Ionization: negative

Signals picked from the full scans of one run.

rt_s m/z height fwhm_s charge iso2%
1018 791.486 4.0e3 5 1 15
1018 719.427 7.3e2 4 - -
1018 679.396 5.5e2 4 1 9
1018 846.407 4.9e2 3 1 -
1018 685.372 3.8e2 4 1 -
1018 745.479 2.9e2 4 1 -
1018 721.435 9.8e1 6 - -
1018 639.365 8.7e1 4 - -
1018 808.478 8.0e1 5 - -
1018 513.301 5.7e1 6 - -
1018 779.321 5.5e1 4 - -
1018 212.835 4.8e1 4 - -
1018 214.831 4.0e1 12 - -
1018 713.181 3.9e1 5 - -
1018 397.218 3.0e1 27 - -
1024 113.926 3.6e1 42 - -
1024 262.781 2.8e1 8 - -
1026 383.703 3.5e1 11 - -
1028 981.564 8.8e1 15 1 21
1028 199.848 6.9e1 70 - -
1028 925.205 3.1e1 7 - -
1028 667.498 2.8e1 6 - -
1028 935.566 2.7e1 11 - -
1028 201.854 2.7e1 12 - -
1029 115.917 4.0e2 151 - -
1029 100.932 1.9e2 108 - -
1029 200.854 1.1e2 67 - -
1029 713.175 3.4e1 7 - -
1030 101.933 3.5e1 67 - -
1033 325.179 2.4e1 8 - -
1035 200.855 6.8e1 24 - -
1036 182.986 3.5e1 65 - -
1046 793.497 2.1e2 4 - -
1046 795.504 3.3e1 3 - -
1047 713.175 3.0e1 17 - -
1047 205.861 2.4e1 9 - -
1049 819.515 1.1e3 4 1 18
1049 747.456 1.7e2 4 1 -
1049 713.400 1.2e2 3 - -
1049 773.513 8.4e1 3 - -
1049 214.830 3.2e1 14 - -
1052 925.220 3.1e1 27 - -
1053 667.500 6.8e1 7 - -
1054 667.510 5.4e1 12 - -
1054 200.852 4.6e1 8 - -
1056 293.175 9.0e1 21 - -
1056 212.831 2.3e1 11 - -
1058 485.275 4.1e1 26 - -
1059 249.842 3.1e1 12 - -
1060 160.910 4.1e1 7 - -
1061 158.908 4.1e1 10 - -
1061 294.799 2.5e1 5 - -
1062 520.898 3.8e1 7 - -
1063 112.984 1.5e2 94 - -
1063 248.959 7.4e1 7 - -
1063 316.942 6.2e1 9 - -
1063 588.884 3.2e1 8 - -
1063 144.920 2.5e1 7 - -
1064 114.935 1.0e2 9 - -
1064 384.931 3.8e1 9 - -
1066 205.865 5.9e1 12 - -
1066 203.867 5.1e1 11 - -
1068 730.551 8.5e1 4 - -
1069 457.782 7.2e1 4 - -
1069 161.892 6.1e1 5 - -
1069 143.894 5.4e1 6 - -
1069 219.866 2.6e1 22 - -
1070 188.884 2.4e1 24 - -
1071 122.968 3.3e1 13 - -
1073 274.857 2.6e1 10 - -
1073 560.684 2.6e1 5 - -
1074 173.871 3.5e1 5 - -
1074 843.484 2.9e1 10 - -
1075 146.936 1.2e2 15 - -
1075 102.948 9.6e1 14 - -
1075 539.704 3.7e1 8 - -
1075 726.562 3.2e1 11 - -
1075 758.546 2.9e1 8 - -
1075 338.853 2.8e1 8 - -
1075 174.876 2.6e1 8 - -
1075 542.712 2.3e1 10 - -
1075 841.493 2.3e1 12 - -
1076 307.852 1.2e2 10 - -
1076 262.856 6.1e1 6 - -
1076 218.863 4.9e1 6 - -
1078 352.849 1.7e2 9 1 -
1078 217.859 7.8e1 11 - -
1078 103.920 5.4e1 15 - -
1079 190.924 1.1e2 10 - -
1079 336.856 5.0e1 15 - -
1079 498.703 4.3e1 15 - -
1079 644.619 3.9e1 6 - -
1079 537.700 3.8e1 13 - -
1079 144.896 3.1e1 10 - -
1079 685.627 2.9e1 5 - -
1079 543.704 2.7e1 7 - -
1079 457.769 2.6e1 6 - -
1079 800.539 2.4e1 7 - -
1079 246.894 2.4e1 10 - -
1080 541.701 7.5e1 13 - -
